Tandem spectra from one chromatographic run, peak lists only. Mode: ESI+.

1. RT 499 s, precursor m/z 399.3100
[311.296,361] [312.299,128] [399.310,1000]

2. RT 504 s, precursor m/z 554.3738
[117.091,32] [175.134,21] [331.205,15] [389.255,26] [505.329,13] [551.360,31] [551.863,23] [554.372,1000]

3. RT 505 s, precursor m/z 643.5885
[121.013,185] [137.008,253] [153.003,341] [155.019,328] [171.014,1000] [172.016,119] [173.013,96] [391.307,699] [392.311,226] [643.589,445]

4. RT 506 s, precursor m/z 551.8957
[117.093,490] [175.133,439] [186.121,334] [233.175,287] [255.157,325] [331.209,242] [389.252,255] [429.282,430] [471.366,1000] [505.340,551]

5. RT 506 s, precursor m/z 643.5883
[121.014,135] [137.008,348] [153.004,514] [155.020,254] [171.015,1000] [172.016,87] [173.012,80] [391.307,648] [392.307,255] [643.592,351]

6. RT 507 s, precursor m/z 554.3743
[117.092,26] [313.198,22] [389.255,27] [447.299,26] [471.372,54] [473.382,20] [505.330,19] [551.317,19] [551.378,36] [554.373,1000]

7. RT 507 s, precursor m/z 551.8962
[115.076,373] [117.090,649] [175.134,760] [331.198,387] [389.261,636] [447.292,365] [471.371,1000] [472.381,667] [505.337,427] [549.374,347]

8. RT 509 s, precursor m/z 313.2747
[85.098,309] [105.033,272] [149.061,1000] [313.277,469]

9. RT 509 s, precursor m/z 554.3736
[303.230,41] [551.366,58] [554.373,1000]

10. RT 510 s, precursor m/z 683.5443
[221.151,145] [350.271,176] [350.779,131] [353.275,1000] [354.271,223] [359.281,613] [359.781,314] [368.285,447] [368.793,352] [369.288,137]

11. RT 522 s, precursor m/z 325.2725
[325.274,1000]

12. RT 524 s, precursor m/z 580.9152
[175.134,755] [447.295,711] [563.388,652] [577.514,1000] [578.534,755] [579.391,622]

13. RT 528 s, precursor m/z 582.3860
[115.078,65] [445.281,36] [489.263,31] [579.353,38] [580.340,36] [582.387,1000]

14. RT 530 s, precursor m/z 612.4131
[117.090,24] [429.283,17] [563.374,16] [609.359,48] [610.367,30] [612.415,1000]

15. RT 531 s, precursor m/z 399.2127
[137.080,71] [137.133,55] [156.139,128] [243.079,106] [300.151,73] [379.315,65] [399.213,1000]

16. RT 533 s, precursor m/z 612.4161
[117.088,11] [175.135,30] [255.160,10] [331.214,10] [389.255,15] [447.296,11] [505.331,16] [564.382,11] [609.416,13] [612.415,1000]

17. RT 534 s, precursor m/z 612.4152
[117.090,17] [171.012,11] [233.173,15] [313.203,20] [389.251,17] [447.298,17] [487.334,10] [505.329,8] [609.367,15] [612.416,1000]

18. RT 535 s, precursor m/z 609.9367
[117.091,1000] [157.103,211] [175.136,484] [186.123,199] [389.244,317] [447.296,494] [487.327,283] [505.338,560] [563.382,347] [608.393,219]

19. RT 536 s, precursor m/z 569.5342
[117.038,21] [117.073,24] [131.089,31] [313.294,34] [317.252,74] [318.255,25] [331.303,27] [551.523,23] [552.524,13] [569.534,1000]

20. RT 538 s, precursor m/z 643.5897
[121.015,159] [137.009,390] [153.004,456] [155.019,351] [171.015,1000] [172.015,136] [391.308,792] [392.309,290] [393.307,124] [643.587,449]

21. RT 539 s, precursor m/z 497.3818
[171.015,65] [270.317,54] [494.570,1000] [495.328,108] [495.571,639] [497.382,41]

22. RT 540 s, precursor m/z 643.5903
[121.014,146] [137.009,362] [153.004,421] [155.019,309] [171.015,1000] [172.015,149] [391.308,773] [392.311,232] [641.438,84] [643.591,470]

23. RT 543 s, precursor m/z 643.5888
[137.009,191] [153.004,262] [155.020,192] [171.014,607] [172.015,99] [391.308,490] [392.311,149] [641.438,1000] [641.939,643] [643.589,296]

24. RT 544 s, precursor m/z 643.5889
[121.013,89] [137.009,141] [153.004,168] [155.020,156] [171.015,407] [391.308,371] [392.310,133] [641.436,1000] [641.939,616] [643.592,207]

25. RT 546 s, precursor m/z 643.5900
[121.013,48] [137.008,104] [153.004,110] [155.020,89] [171.015,258] [391.307,209] [392.310,72] [641.436,1000] [641.938,747] [643.589,120]

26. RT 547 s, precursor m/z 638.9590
[117.091,496] [153.003,344] [171.015,864] [175.134,454] [233.175,274] [305.246,674] [389.251,255] [391.307,1000] [447.296,262] [505.336,344]

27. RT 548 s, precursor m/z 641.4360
[121.014,57] [137.009,106] [153.004,109] [155.021,57] [171.014,251] [389.252,25] [391.307,234] [392.311,57] [505.336,33] [641.436,1000]

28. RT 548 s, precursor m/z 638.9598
[117.091,599] [121.013,246] [153.003,329] [155.021,262] [171.015,1000] [175.134,402] [389.255,274] [391.310,756] [447.294,344] [505.337,334]

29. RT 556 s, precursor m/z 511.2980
[229.159,48] [275.119,166] [276.120,30] [359.282,13] [481.290,21] [482.297,12] [508.591,51] [509.357,32] [509.588,30] [511.298,1000]

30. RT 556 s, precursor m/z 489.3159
[265.063,333] [266.069,52] [321.127,692] [322.130,154] [377.190,1000] [378.193,286] [379.199,32] [433.256,198] [434.257,70] [489.315,36]

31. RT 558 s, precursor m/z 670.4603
[171.015,26] [175.135,22] [385.243,27] [389.256,29] [391.313,24] [392.312,23] [447.298,25] [505.340,22] [644.596,22] [670.459,1000]

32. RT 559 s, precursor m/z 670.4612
[117.093,34] [137.009,21] [157.105,18] [171.015,53] [175.134,18] [391.308,23] [447.295,27] [505.338,25] [563.382,19] [670.460,1000]

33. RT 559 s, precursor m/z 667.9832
[117.092,522] [137.010,281] [153.005,439] [155.019,355] [171.015,1000] [175.134,381] [389.257,267] [391.311,913] [447.299,287] [643.591,506]

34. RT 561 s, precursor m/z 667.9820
[117.092,568] [153.005,380] [155.020,344] [171.016,1000] [389.255,380] [391.309,765] [447.296,355] [505.341,349] [643.594,504] [644.598,349]

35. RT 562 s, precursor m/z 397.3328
[175.018,93] [379.309,32] [397.331,1000]

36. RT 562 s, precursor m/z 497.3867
[137.009,30] [153.005,26] [155.020,33] [171.016,42] [494.570,1000] [495.341,44] [495.378,34] [495.573,663] [497.386,79]

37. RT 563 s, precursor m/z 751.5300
[148.998,1000] [469.272,137] [601.524,104] [603.540,306] [604.542,104] [623.504,171] [625.523,475] [626.523,233] [749.516,269] [751.530,911]

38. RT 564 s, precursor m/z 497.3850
[155.021,26] [171.014,50] [494.571,1000] [495.338,32] [495.572,484] [495.844,25] [497.387,73]

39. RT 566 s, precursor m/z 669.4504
[137.009,135] [153.004,199] [155.020,99] [171.016,362] [172.016,77] [391.308,255] [392.307,90] [643.592,121] [644.596,73] [669.452,1000]

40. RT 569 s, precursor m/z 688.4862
[117.091,1000] [175.134,749] [233.177,281] [353.285,428] [354.289,510] [355.291,325] [389.252,392] [447.300,290] [505.336,290] [563.374,289]

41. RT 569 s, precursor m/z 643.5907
[121.014,209] [137.009,291] [153.005,419] [155.020,382] [171.015,1000] [172.014,170] [173.013,102] [391.308,832] [392.310,317] [643.591,571]

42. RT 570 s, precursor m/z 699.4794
[117.092,41] [175.133,28] [186.125,26] [389.256,22] [447.295,31] [505.335,19] [563.378,18] [575.506,29] [577.519,40] [699.478,1000]

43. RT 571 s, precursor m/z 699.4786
[117.091,32] [175.134,22] [389.254,23] [447.295,26] [505.337,30] [575.506,21] [577.521,24] [621.417,15] [679.459,17] [699.478,1000]

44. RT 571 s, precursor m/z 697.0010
[117.091,990] [175.135,841] [186.125,574] [233.176,661] [389.253,580] [447.296,1000] [505.340,953] [563.384,533] [679.462,526] [693.458,592]

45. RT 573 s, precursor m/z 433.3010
[179.002,261] [180.980,247] [194.997,382] [197.012,726] [198.992,383] [213.008,848] [214.988,390] [229.004,1000] [247.014,415] [433.301,257]

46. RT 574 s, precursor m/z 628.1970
[171.015,456] [223.064,821] [225.044,245] [285.011,532] [299.065,737] [355.073,1000] [356.072,427] [357.068,286] [359.032,283] [371.104,221]

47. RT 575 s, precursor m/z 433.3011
[179.003,327] [194.997,521] [197.013,990] [198.990,457] [213.008,1000] [214.987,405] [229.002,729] [247.013,374] [267.092,319] [433.298,333]

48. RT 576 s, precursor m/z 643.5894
[121.014,186] [137.009,249] [153.005,403] [155.020,359] [171.015,918] [391.307,1000] [392.310,257] [393.311,121] [640.408,106] [643.589,490]

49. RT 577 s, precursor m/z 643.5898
[121.015,193] [137.008,396] [153.004,451] [155.020,394] [171.015,1000] [391.308,942] [392.308,281] [393.308,109] [640.910,112] [643.587,587]

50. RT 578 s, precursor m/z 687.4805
[115.076,396] [117.091,117] [331.307,119] [353.286,993] [354.288,1000] [355.291,256] [387.237,122] [445.277,128] [503.318,78] [685.467,89]

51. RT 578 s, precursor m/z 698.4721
[355.300,99] [367.302,48] [384.328,1000] [385.331,209] [401.354,453] [402.358,88] [575.505,34] [665.598,282] [666.604,98] [698.471,345]

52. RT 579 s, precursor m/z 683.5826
[100.113,69] [353.287,1000] [354.289,245] [364.360,153] [381.386,729] [382.391,211] [645.632,778] [646.634,391] [647.640,114] [663.640,88]

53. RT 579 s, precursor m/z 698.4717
[355.303,120] [384.329,1000] [385.332,206] [401.354,527] [402.357,124] [575.507,157] [577.522,63] [665.599,343] [666.599,61] [698.470,689]

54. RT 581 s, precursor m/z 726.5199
[117.091,159] [148.998,215] [175.134,129] [599.505,225] [601.523,305] [603.538,630] [604.540,183] [722.591,158] [723.601,1000] [724.604,391]

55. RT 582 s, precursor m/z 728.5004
[117.091,42] [175.134,29] [389.251,29] [447.295,40] [599.506,33] [601.521,70] [603.537,185] [604.541,74] [725.512,28] [728.500,1000]

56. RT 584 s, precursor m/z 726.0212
[117.091,531] [148.998,332] [175.134,373] [186.126,305] [389.253,354] [447.294,426] [505.335,338] [563.379,327] [601.521,416] [603.537,1000]

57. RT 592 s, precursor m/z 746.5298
[117.091,520] [148.999,589] [175.134,401] [233.174,357] [389.252,279] [447.295,336] [505.335,316] [601.519,268] [603.535,1000] [604.540,350]

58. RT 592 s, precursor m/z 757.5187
[117.092,32] [175.134,25] [184.074,569] [389.254,30] [447.298,32] [505.337,31] [563.378,28] [575.504,23] [679.463,22] [757.519,1000]

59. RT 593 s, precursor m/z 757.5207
[117.091,30] [175.134,22] [184.074,228] [389.252,28] [447.296,39] [505.336,31] [563.380,31] [621.421,25] [679.464,27] [757.520,1000]

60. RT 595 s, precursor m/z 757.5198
[117.091,25] [157.104,19] [175.134,23] [184.074,112] [389.254,30] [447.295,31] [505.335,29] [563.378,28] [621.420,21] [757.520,1000]

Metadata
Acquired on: maXis
Run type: blank
Method: C18 RP-UHPLC positive maXis
Project: GFOP - Food - Plate16 fruit/veg
Tags: Global FoodOmics, GFOP, food, fruit, vegetable, metabolome
Accession: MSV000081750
